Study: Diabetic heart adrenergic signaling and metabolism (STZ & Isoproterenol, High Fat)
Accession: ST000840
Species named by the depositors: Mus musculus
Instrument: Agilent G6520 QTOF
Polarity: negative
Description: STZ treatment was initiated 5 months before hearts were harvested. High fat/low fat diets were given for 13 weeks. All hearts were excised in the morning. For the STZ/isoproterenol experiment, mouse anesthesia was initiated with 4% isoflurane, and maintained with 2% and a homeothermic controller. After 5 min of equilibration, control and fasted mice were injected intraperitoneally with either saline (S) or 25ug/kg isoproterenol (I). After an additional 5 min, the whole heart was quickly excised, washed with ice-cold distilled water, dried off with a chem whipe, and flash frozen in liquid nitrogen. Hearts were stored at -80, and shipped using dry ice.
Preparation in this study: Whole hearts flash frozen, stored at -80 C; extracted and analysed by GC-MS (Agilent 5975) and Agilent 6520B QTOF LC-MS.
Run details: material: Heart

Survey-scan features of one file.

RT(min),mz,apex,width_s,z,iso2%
26.99,274.037,1.1e3,19,-,-
26.99,958.200,9.4e2,12,-,-
26.99,649.177,8.9e2,12,-,-
26.99,529.264,8.4e2,64,-,-
26.99,321.178,7.3e2,11,-,-
26.99,417.247,6.7e2,9,-,-
27.00,110.992,1.1e3,22,-,-
27.00,523.079,9.6e2,8,-,-
27.00,297.806,8.8e2,63,-,-
27.00,195.019,7.5e2,14,-,-
27.02,185.142,1.1e3,11,-,-
27.02,138.929,1.0e3,33,-,-
27.02,365.205,9.0e2,7,-,-
27.02,293.874,9.0e2,15,-,-
27.02,603.935,7.2e2,6,-,-
27.02,829.257,6.5e2,7,-,-
27.04,347.191,1.2e3,16,-,-
27.04,278.135,9.5e2,25,-,-
27.04,655.319,8.4e2,16,-,-
27.04,592.304,8.0e2,33,-,-
27.04,331.247,7.9e2,7,-,-
27.04,593.312,6.5e2,4,-,-
27.05,451.261,9.7e2,14,-,-
27.05,235.909,8.4e2,33,-,-
27.05,735.337,7.8e2,17,-,-
27.05,711.907,7.2e2,45,-,-
27.05,486.240,7.2e2,7,-,-
27.07,358.862,9.0e2,70,-,-
27.07,196.979,7.3e2,12,-,-
27.07,984.956,6.6e2,19,-,-
27.09,230.903,8.9e2,24,-,-
27.09,765.327,8.1e2,11,-,-
27.09,253.008,8.1e2,7,-,-
27.09,290.888,7.4e2,11,-,-
27.10,176.913,9.2e2,13,-,-
27.10,474.251,7.7e2,12,-,-
27.12,419.249,8.4e2,8,-,-
27.12,361.099,7.1e2,5,-,-
27.12,136.882,7.1e2,17,-,-
27.14,649.184,1.1e3,14,1,65
